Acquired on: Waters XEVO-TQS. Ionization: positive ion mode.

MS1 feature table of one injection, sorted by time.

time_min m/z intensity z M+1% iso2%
5.45 292.872 8.5e6 - - -
5.45 158.208 8.2e6 - - -
5.45 158.272 7.8e6 - - -
5.45 158.080 6.2e6 - - -
5.45 150.203 5.3e6 - - -
5.45 149.947 4.9e6 - - -
5.45 68.680 4.4e6 - - -
5.45 150.267 4.2e6 - - -
5.45 146.041 4.1e6 - - -
5.49 482.968 3.4e7 - - -
5.49 148.987 1.9e7 - - -
5.49 149.051 1.7e7 - - -
5.49 149.115 1.7e7 - - -
5.49 149.243 1.6e7 - - -
5.49 149.307 1.3e7 - - -
5.49 293.064 1.2e7 - - -
5.49 293.256 1.2e7 - - -
5.49 148.666 1.2e7 - - -
5.49 148.538 1.1e7 - - -
5.49 293.000 1.0e7 - - -
5.49 293.384 9.5e6 - - -
5.49 293.448 8.9e6 - - -
5.49 278.529 8.7e6 - - -
5.49 292.680 8.6e6 - - -
5.49 292.744 8.6e6 - - -
5.49 221.924 5.2e6 - - -
5.49 69.128 4.9e6 - - -
5.52 279.873 6.2e6 - - -
5.52 182.414 4.8e6 - - -
5.56 194.005 9.1e6 - - -
5.56 221.732 5.0e6 - - -
5.56 100.445 4.6e6 - - -
5.56 171.272 4.4e6 - - -
5.56 150.075 4.4e6 - - -
5.56 117.864 4.1e6 - - -
5.59 228.263 3.9e7 - - -
5.59 228.071 3.9e7 - - -
5.59 228.199 3.8e7 - - -
5.59 228.135 3.8e7 - - -
5.59 228.007 3.6e7 - - -
5.59 228.391 3.4e7 - - -
5.59 228.327 3.4e7 - - -
5.59 249.970 3.3e7 - - -
5.59 227.943 3.2e7 - - -
5.59 227.815 3.0e7 - - -
5.59 250.098 3.0e7 - - -
5.59 227.879 3.0e7 - - -
5.59 249.842 3.0e7 - - -
5.59 250.291 2.9e7 - - -
5.59 250.034 2.8e7 - - -
5.59 250.227 2.7e7 - - -
5.59 249.906 2.7e7 - - -
5.59 227.751 2.7e7 - - -
5.59 228.519 2.6e7 - - -
5.59 250.419 2.6e7 - - -
5.59 228.455 2.6e7 - - -
5.59 250.162 2.5e7 - - -
5.59 250.355 2.4e7 - - -
5.59 249.778 2.2e7 - - -
5.59 227.687 2.2e7 - - -
5.59 249.714 1.8e7 - - -
5.59 250.483 1.7e7 - - -
5.59 228.583 1.6e7 - - -
5.59 250.547 1.3e7 - - -
5.59 177.867 1.0e7 - - -
5.59 177.803 9.2e6 - - -
5.59 271.933 7.1e6 - - -
5.59 272.190 6.7e6 - - -
5.59 272.254 6.7e6 - - -
5.59 279.809 6.4e6 - - -
5.59 272.061 6.2e6 - - -
5.59 69.192 4.6e6 - - -
5.59 128.622 3.9e6 - - -
5.62 177.611 7.4e6 - - -
5.62 194.325 6.3e6 - - -
5.62 145.465 6.2e6 - - -
5.62 171.336 4.8e6 - - -
5.62 265.850 4.4e6 - - -
5.62 129.071 4.1e6 - - -
5.62 145.977 3.8e6 - - -
5.66 145.400 1.3e7 - - -
5.66 234.026 1.2e7 - - -
5.66 234.154 1.0e7 - - -
5.66 233.834 9.5e6 - - -
5.66 234.410 7.4e6 - - -
5.66 217.377 4.2e6 - - -
5.69 145.016 5.7e7 - - -
5.69 144.952 5.5e7 - - -
5.69 144.440 3.0e7 - - -
5.69 147.130 2.4e7 - - -
5.69 219.234 2.1e7 - - -
5.69 218.850 2.0e7 - - -
5.69 219.106 2.0e7 - - -
5.69 219.298 2.0e7 - - -
5.69 218.978 1.9e7 - - -
5.69 218.786 1.9e7 - - -
5.69 219.042 1.9e7 - - -
5.69 219.362 1.9e7 - - -
5.69 219.170 1.8e7 - - -
5.69 219.426 1.7e7 - - -
5.69 219.490 1.4e7 - - -
5.69 218.722 1.3e7 - - -
5.69 100.252 1.3e7 - - -
5.69 233.770 8.8e6 - - -
5.69 217.185 5.4e6 - - -
5.69 265.018 4.8e6 - - -
5.69 239.213 4.1e6 - - -
5.69 170.695 4.0e6 - - -
5.69 195.285 3.8e6 - - -
5.73 145.208 4.7e7 - - -
5.73 144.504 4.0e7 - - -
5.73 145.272 3.6e7 - - -
5.73 146.873 2.7e7 - - -
5.73 146.937 2.7e7 - - -
5.73 147.001 2.7e7 - - -
5.73 147.065 2.6e7 - - -
5.73 146.745 2.5e7 - - -
5.73 146.809 2.5e7 - - -
5.73 146.553 2.3e7 - - -
5.73 99.932 1.6e7 - - -
5.73 218.914 1.5e7 - - -
5.73 147.322 1.2e7 - - -
5.73 234.090 9.2e6 - - -
5.73 218.658 9.1e6 - - -
5.73 147.386 6.7e6 - - -
5.73 234.282 6.4e6 - - -
5.73 235.499 6.4e6 - - -
5.73 239.021 5.0e6 - - -
5.73 216.865 4.8e6 - - -
5.73 170.759 4.4e6 - - -
5.73 87.572 4.0e6 - - -
5.73 227.495 3.8e6 - - -
5.73 149.627 3.4e6 - - -
5.73 113.957 3.0e6 - - -
5.76 144.824 5.6e7 - - -
5.76 144.376 1.1e7 - - -
5.76 177.931 1.0e7 - - -
5.76 74.123 7.2e6 - - -
5.76 235.243 3.6e6 - - -
5.76 117.928 3.5e6 - - -
5.76 234.923 3.5e6 - - -
5.76 237.932 3.5e6 - - -
5.79 146.617 2.4e7 - - -
5.79 146.681 2.3e7 - - -
5.79 178.252 1.1e7 - - -
5.79 327.960 5.1e6 - - -
5.79 328.152 4.0e6 - - -
5.83 74.059 8.9e6 - - -
5.83 233.898 8.5e6 - - -
5.83 73.867 7.5e6 - - -
5.83 233.706 7.5e6 - - -
5.83 217.057 7.2e6 - - -
5.83 233.514 6.8e6 - - -
5.83 129.135 6.5e6 - - -
5.83 280.193 6.3e6 - - -
5.83 235.371 6.3e6 - - -
5.83 233.578 6.0e6 - - -
5.83 217.121 5.4e6 - - -
5.83 235.435 5.2e6 - - -
5.83 170.887 4.6e6 - - -
5.83 171.016 4.6e6 - - -
5.83 233.386 4.6e6 - - -
5.83 128.878 4.4e6 - - -
5.83 239.085 4.1e6 - - -
5.83 238.829 3.7e6 - - -
5.83 161.026 3.5e6 - - -
5.86 100.316 1.3e7 - - -
5.86 99.676 1.1e7 - - -
5.86 74.187 8.0e6 - - -
5.86 233.642 7.1e6 - - -
5.86 233.450 6.3e6 - - -
5.86 279.681 5.8e6 - - -
5.86 216.993 5.8e6 - - -
5.86 217.249 5.6e6 - - -
5.86 280.129 5.4e6 - - -
5.86 74.379 5.3e6 - - -
5.86 217.313 5.1e6 - - -
5.86 216.929 5.1e6 - - -
5.86 128.750 4.6e6 - - -
5.86 170.951 4.2e6 - - -
5.86 216.737 3.9e6 - - -
5.86 145.785 3.6e6 - - -
5.90 144.568 5.0e7 - - -
5.90 329.369 1.3e7 - - -
5.90 329.561 1.2e7 - - -
5.90 329.497 1.0e7 - - -
5.90 329.625 8.5e6 - - -
5.90 73.995 7.7e6 - - -
5.90 146.361 5.1e6 - - -
5.90 329.689 4.7e6 - - -
5.90 297.034 4.0e6 - - -
5.90 253.940 3.9e6 - - -
5.90 146.105 3.6e6 - - -
5.93 144.696 5.4e7 - - -
5.93 144.760 5.4e7 - - -
5.93 144.632 5.2e7 - - -
5.93 144.888 5.1e7 - - -
5.93 147.194 2.1e7 - - -
5.93 146.425 1.7e7 - - -
5.93 99.868 1.5e7 - - -
